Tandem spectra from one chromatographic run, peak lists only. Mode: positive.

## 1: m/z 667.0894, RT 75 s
strong (>30%): 622.020
medium (5-30%): 173.079 188.070 341.300 352.108 359.235 367.046 381.339 382.007 422.118 427.017 455.314 462.062 462.781 470.907 493.770 505.045 532.054 537.865 546.856 555.987 562.422 591.050 607.199 616.902 622.113 623.023 624.039 641.243 644.983 652.203

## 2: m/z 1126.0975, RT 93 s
strong (>30%): 188.070 205.096
medium (5-30%): 143.071 144.076 146.059 159.084 189.072 206.099 227.071 484.861 868.266 879.012 921.995 944.012
weak (<5%): 403.995 622.023 745.064 923.052 942.810 957.657 1003.028 1113.469

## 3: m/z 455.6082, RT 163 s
strong (>30%): 136.061 152.054
medium (5-30%): 112.054 115.036 116.072 135.031 143.119 147.074 153.057 155.084 161.057 173.097 199.068 199.087 216.085 233.087 243.074 245.130 268.125 277.159 279.165 286.140 294.172 302.145 304.087 318.679 324.153 337.111 366.985 378.181 383.181 407.053 413.099 431.250 444.851 453.420

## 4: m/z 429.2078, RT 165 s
strong (>30%): 112.050 136.061 216.087
medium (5-30%): 115.049 122.111 129.104 132.105 133.055 135.050 138.072 149.045 150.045 152.051 161.000 164.916 191.058 198.090 204.094 212.121 215.137 223.120 231.097 237.129 241.137 252.101 281.131 296.122 313.166 332.076 332.850 349.233 365.212 366.212 387.097 395.370 411.880

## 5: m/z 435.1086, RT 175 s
strong (>30%): 136.061
medium (5-30%): 112.051 123.042 126.057 132.096 137.065 149.101 152.056 163.098 170.964 171.113 174.087 179.000 187.149 189.085 189.996 202.077 210.990 214.126 216.088 217.086 239.098 260.191 268.122 274.123 281.105 295.185 299.105 310.180 314.064 315.161 337.067 354.899 379.187 394.043 400.219

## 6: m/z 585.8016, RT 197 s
strong (>30%): 112.051 136.061
medium (5-30%): 95.030 115.051 152.058 161.055 161.084 183.154 192.075 195.086 207.076 213.074 216.088 217.089 227.144 233.077 252.116 264.118 274.080 290.050 305.044 308.139 310.173 328.141 329.179 342.145 380.904 403.036 446.059 456.337 517.287 517.780 527.249 547.069 561.121 577.803

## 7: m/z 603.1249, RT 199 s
strong (>30%): 112.051 136.061 152.056 332.072
medium (5-30%): 126.070 127.052 137.059 143.111 153.061 161.067 172.099 177.999 186.073 188.094 189.088 203.102 204.080 206.086 216.088 232.081 234.062 254.141 269.165 286.138 305.060 310.082 333.075 364.168 414.741 435.994 458.726 477.069 486.512 514.735 529.255 588.544

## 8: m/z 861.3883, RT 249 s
strong (>30%): 861.389
medium (5-30%): 197.084 204.086 211.094 221.147 316.217 355.057 382.963 447.281 485.132 514.875 543.157 564.287 589.817 592.069 607.247 642.133 643.998 655.257 657.283 664.079 665.089 685.774 748.121 792.129 828.713 841.852 843.058 853.346 853.590 857.881 858.167 858.441 859.256 859.600

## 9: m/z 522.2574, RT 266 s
strong (>30%): 302.147 326.171
medium (5-30%): 114.049 120.080 136.075 188.067 202.241 203.071 204.131 205.101 215.058 227.100 244.088 244.119 261.154 284.163 286.102 288.097 298.177 303.154 304.116 304.149 312.169 327.182 343.009 377.965 399.188 413.211 443.209 455.242 478.217 480.491 498.484 503.143 513.996 519.210

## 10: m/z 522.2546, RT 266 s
strong (>30%): 227.098 302.148
medium (5-30%): 120.077 126.055 129.099 133.087 155.056 182.088 189.077 205.096 228.103 229.794 244.127 285.152 286.104 298.178 300.131 303.153 304.115 304.152 326.166 327.179 371.195 377.192 380.675 381.171 383.208 395.204 399.193 401.210 417.198 433.213 441.238 461.028 514.478 516.302

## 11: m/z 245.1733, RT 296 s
strong (>30%): 159.067 172.071
medium (5-30%): 77.939 93.070 109.098 122.094 123.082 129.986 130.061 134.939 147.113 159.830 160.072 161.081 166.872 173.080 174.085 175.006 181.099 181.163 185.077 185.129 186.096 195.967 200.113 200.141 218.051 222.091

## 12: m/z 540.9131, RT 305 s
strong (>30%): 200.954 352.945 354.944 379.033 381.029 540.915
medium (5-30%): 133.082 147.113 152.998 177.119 195.124 202.949 210.066 230.922 253.096 274.026 307.051 326.078 353.018 353.949 355.948 356.942 364.998 365.010 365.976 380.040 380.093 382.034 383.240 395.473 432.464 442.932 444.931 457.964 459.943 538.916

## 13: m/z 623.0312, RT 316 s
strong (>30%): 540.003 623.034
medium (5-30%): 113.081 129.113 142.935 164.115 175.978 187.138 193.061 201.123 210.012 221.220 243.939 249.214 250.154 283.208 289.999 296.200 300.296 315.136 322.141 339.282 340.279 352.936 408.213 408.731 415.973 426.905 477.985 503.026 507.074 539.761 542.026 543.031 558.010 609.409

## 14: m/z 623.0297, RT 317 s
strong (>30%): 540.006 558.018 623.028
medium (5-30%): 126.978 147.118 157.097 162.072 179.069 184.078 199.093 215.998 254.084 263.088 267.102 292.932 299.188 312.154 323.227 328.008 343.912 357.218 363.990 369.969 379.202 410.832 415.969 434.895 437.189 474.988 475.855 476.000 478.986 491.153 517.160 540.066 607.409

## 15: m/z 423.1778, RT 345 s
strong (>30%): 142.937
medium (5-30%): 98.087 136.932 137.093 144.937 160.947 165.051 166.131 203.138 206.073 225.197 227.099 236.135 245.217 246.857 262.070 267.115 268.175 270.220 273.136 293.078 293.211 296.194 302.937 313.209 316.012 316.235 324.221 325.206 342.229 355.214 359.193 363.209 376.281 385.273 392.998

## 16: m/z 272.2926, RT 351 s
strong (>30%): 159.067 172.075
medium (5-30%): 74.041 93.074 95.091 97.992 105.070 119.088 121.061 121.098 123.042 130.061 136.923 140.918 147.125 150.067 160.071 161.071 166.064 168.081 173.074 179.072 181.014 184.074 186.087 187.060 193.014 214.117 233.106 239.104 248.976 251.092 253.162 255.931 256.119 270.177

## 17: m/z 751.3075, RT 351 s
strong (>30%): 437.193 438.198
medium (5-30%): 138.054 184.070 215.140 217.101 238.060 245.267 301.061 307.187 326.175 332.774 333.195 333.373 335.216 337.104 337.242 337.352 338.236 365.129 367.118 392.289 397.215 397.892 405.130 407.278 409.189 434.236 436.974 438.241 453.699 544.376 602.705 608.547 628.814 677.238

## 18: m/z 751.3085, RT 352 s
strong (>30%): 437.192
medium (5-30%): 124.948 129.070 211.149 223.004 283.091 317.215 337.103 337.261 338.105 341.358 359.694 361.268 365.138 367.228 404.302 438.191 465.208 471.128 481.121 695.502 731.393
weak (<5%): 184.070 185.056 265.117 318.313 318.839 337.232 452.028 454.292 455.188 465.011 484.309 506.801 525.197 613.258

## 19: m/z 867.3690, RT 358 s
strong (>30%): 453.166
medium (5-30%): 437.195 454.170 455.166
weak (<5%): 159.109 222.959 313.270 356.234 391.156 438.194 453.703 456.166 456.277 459.910 468.717 511.106 558.994 580.857 624.757 771.257

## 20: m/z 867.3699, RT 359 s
strong (>30%): 453.165
medium (5-30%): 185.131 242.086 247.054 279.238 383.200 454.163 455.166 456.164 562.105 593.037
weak (<5%): 130.050 229.113 312.288 313.269 316.995 333.786 366.143 392.899 416.159 438.202 450.469 451.466 455.780 475.221 483.014 495.073 537.182 550.394 587.280 598.379 604.507 605.578 607.561 631.053 865.426

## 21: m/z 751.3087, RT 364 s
strong (>30%): 437.192
medium (5-30%): 105.072 130.093 131.083 176.063 181.948 184.073 204.077 213.083 237.104 311.249 313.278 325.339 326.185 329.201 335.212 337.104 337.228 338.101 339.099 348.346 361.215 365.140 396.070 402.968 416.054 438.194 447.366 468.253 468.305 505.915 523.158 556.886 563.341 643.998 647.256

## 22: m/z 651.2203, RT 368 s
strong (>30%): 337.101
medium (5-30%): 107.087 120.081 126.048 136.075 171.139 184.073 219.203 237.107 260.114 272.296 295.195 325.956 333.206 334.201 335.184 337.244 338.106 339.106 339.143 339.283 347.216 349.152 351.123 357.195 365.137 365.277 373.226 412.138 431.882 468.391 475.157 491.008 521.169 537.390 649.337

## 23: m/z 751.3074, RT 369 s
strong (>30%): 437.192
medium (5-30%): 337.103 438.195 439.202
weak (<5%): 103.123 124.995 129.052 145.056 159.117 180.095 184.075 195.097 219.132 287.045 331.181 335.219 336.221 339.369 340.360 348.168 361.283 395.272 400.144 435.156 437.779 438.249 438.280 440.881 473.862 545.063 587.055

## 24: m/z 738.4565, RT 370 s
strong (>30%): 184.071 437.193
medium (5-30%): 120.081 143.114 162.112 185.080 185.104 231.131 246.093 325.357 329.327 333.192 337.093 337.250 339.100 356.253 400.188 402.294 425.203 438.195 440.200 476.284 477.256 485.986 489.129 511.201 541.435 548.042 552.775 556.976 560.392 581.308 585.158 625.389 640.950 641.313

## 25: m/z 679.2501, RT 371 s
strong (>30%): 337.103 365.134 366.137
medium (5-30%): 149.099 184.079 239.110 338.108 367.135 479.178 508.297 677.381
weak (<5%): 119.086 135.080 136.073 204.086 205.053 216.890 248.214 288.137 291.237 339.107 341.865 363.148 365.264 368.155 378.030 422.910 447.013 459.169 523.104 538.506 542.041 546.245 553.028 592.152 640.271

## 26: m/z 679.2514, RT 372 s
strong (>30%): 337.102 365.133
medium (5-30%): 161.128 163.055 163.149 184.071 195.063 245.221 268.113 272.289 287.069 301.030 306.003 314.255 316.322 336.834 338.103 362.789 365.212 366.138 367.145 368.746 377.200 395.169 401.047 437.191 445.299 463.974 473.165 493.036 511.138 512.258 543.481 561.267 588.033 677.376

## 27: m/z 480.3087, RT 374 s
strong (>30%): 338.303
medium (5-30%): 114.104 121.101 142.023 146.167 155.014 171.105 208.142 216.062 254.141 271.185 308.289 337.275 338.359 339.297 340.298 356.940
weak (<5%): 129.104 135.112 148.081 172.173 173.129 184.069 187.146 193.067 198.891 207.133 245.217 249.177 282.276 302.916 337.093 355.210 357.248 362.225 478.177

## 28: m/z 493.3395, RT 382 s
strong (>30%): 104.107 184.073 338.302
medium (5-30%): 130.099 167.008 239.233 313.274 339.302 339.330 376.382 478.320
weak (<5%): 124.999 141.066 144.067 145.102 166.063 169.039 179.143 185.077 194.115 200.127 222.876 224.071 246.982 249.193 267.287 289.939 292.292 295.106 324.006 339.278 360.173 399.186 441.803 475.221 491.388

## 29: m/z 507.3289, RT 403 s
strong (>30%): 104.108 184.072 507.331
medium (5-30%): 105.109 109.100 117.109 120.970 125.001 146.980 147.113 148.084 153.127 164.003 165.107 166.064 203.096 240.092 252.148 256.975 263.191 264.264 293.204 298.844 309.092 328.163 332.310 341.230 342.308 351.257 360.350 365.721 375.306 406.327 409.217 462.267 504.373

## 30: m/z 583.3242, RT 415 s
strong (>30%): 155.010 267.263 286.309 341.303
medium (5-30%): 95.084 97.103 98.986 99.048 103.121 109.102 111.117 123.121 152.996 162.089 167.978 168.179 184.067 213.214 249.250 258.282 268.279 285.269 287.306 296.289 297.145 314.992 331.144 346.194 371.212 394.679 429.336 459.207 473.165 477.260 524.396 527.297

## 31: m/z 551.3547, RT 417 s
strong (>30%): 551.354
medium (5-30%): 104.105 109.102 110.103 118.085 121.103 140.142 150.140 153.072 153.101 159.064 166.946 184.070 184.102 185.048 189.170 194.112 195.027 239.240 250.176 264.266 293.194 307.183 313.279 319.193 322.234 323.262 324.181 338.207 339.224 352.137 365.130 383.200 383.286 462.263 498.245

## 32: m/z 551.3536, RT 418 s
strong (>30%): 551.357
medium (5-30%): 120.092 125.106 130.047 137.137 165.097 184.071 210.133 219.011 225.191 227.206 260.159 270.321 276.134 279.195 298.919 307.162 309.155 311.196 319.186 320.203 321.233 323.255 324.185 324.339 337.208 341.303 343.318 351.257 357.236 380.163 397.190 452.687 471.346 476.744 477.246

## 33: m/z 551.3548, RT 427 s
strong (>30%): 551.356
medium (5-30%): 89.064 184.074 270.305 339.206 342.306 495.243
weak (<5%): 98.983 118.088 135.089 146.980 155.014 167.981 173.016 173.129 239.240 254.119 258.277 259.204 283.105 293.207 337.228 343.300 355.227 367.114 371.415 375.187 383.294 411.378 425.207 461.276 462.229 462.286 478.320 489.283 548.838

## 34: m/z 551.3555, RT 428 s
strong (>30%): 551.356
medium (5-30%): 104.107 117.995 123.082 133.103 166.056 172.092 173.138 174.129 184.071 195.049 198.129 200.014 240.151 249.073 277.205 279.218 282.286 286.311 301.175 314.279 323.216 337.203 344.196 346.212 357.180 367.324 371.212 415.665 418.409 419.181 440.392 466.298 480.297 489.276 548.442

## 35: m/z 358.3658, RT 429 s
strong (>30%): 340.357 358.367
medium (5-30%): 95.083 97.991 104.072 109.103 121.103 124.997 133.103 136.932 144.062 148.045 154.131 165.128 169.157 174.130 176.155 184.075 185.134 200.143 208.104 230.059 231.203 234.154 242.024 265.271 283.125 294.325 297.180 301.215 313.202 315.337 323.230 341.112 356.226 356.283

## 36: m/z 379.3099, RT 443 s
strong (>30%): 379.310
medium (5-30%): 100.078 102.066 133.098 135.117 136.918 147.115 148.995 150.927 169.080 178.052 182.083 184.069 187.084 191.042 207.107 209.046 209.135 210.964 236.242 260.111 262.222 264.267 265.272 279.122 313.205 321.242 338.218 343.053 343.225 350.665 359.178 359.359 360.331 374.071 377.462

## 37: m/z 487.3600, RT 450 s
strong (>30%): 487.359
medium (5-30%): 101.107 106.984 109.104 110.072 118.090 129.016 157.107 161.038 173.013 173.076 181.088 183.038 185.080 252.161 258.229 262.022 285.273 313.262 314.311 323.913 326.031 331.209 341.167 359.185 363.198 373.230 379.171 393.345 414.239 416.419 444.138 467.371 484.471 485.352 485.406

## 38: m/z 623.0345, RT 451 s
strong (>30%): 93.068 120.967 184.070 321.237 322.187 322.240 325.168 325.217 381.078 386.304 427.247 455.997 540.016 623.032
medium (5-30%): 118.085 123.115 125.992 163.146 173.019 186.077 206.164 217.101 275.088 286.308 297.163 308.223 323.223 327.156 331.973 335.257 351.250 354.271 477.995 552.242 563.469 619.962

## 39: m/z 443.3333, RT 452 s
strong (>30%): 443.334
medium (5-30%): 99.043 109.102 117.070 140.070 142.091 147.055 149.096 158.108 163.101 197.148 199.051 215.046 249.114 253.200 259.204 259.931 261.132 264.265 265.272 272.151 296.286 303.304 315.172 319.192 331.212 339.219 342.196 347.190 367.373 371.178 377.205 385.784 401.275 404.149 441.289

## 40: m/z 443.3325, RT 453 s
strong (>30%): 443.333
medium (5-30%): 108.081 110.070 119.081 124.087 130.072 136.080 148.115 158.155 163.019 163.146 166.092 174.129 185.155 189.077 218.024 231.100 239.034 256.265 261.125 265.026 282.279 282.306 286.022 287.159 296.296 337.204 340.220 341.167 359.187 393.183 395.291 424.323
weak (<5%): 200.110 209.046 339.015

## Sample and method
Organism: Homo sapiens
Mass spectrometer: maXis
Sample: clinical group: cystic fibrosis; material: cystic fibrosis sputum; dose: pH 8; treatment: culture in medium at set pH
Project: WinCF pH Experiment Dec 2015
Repository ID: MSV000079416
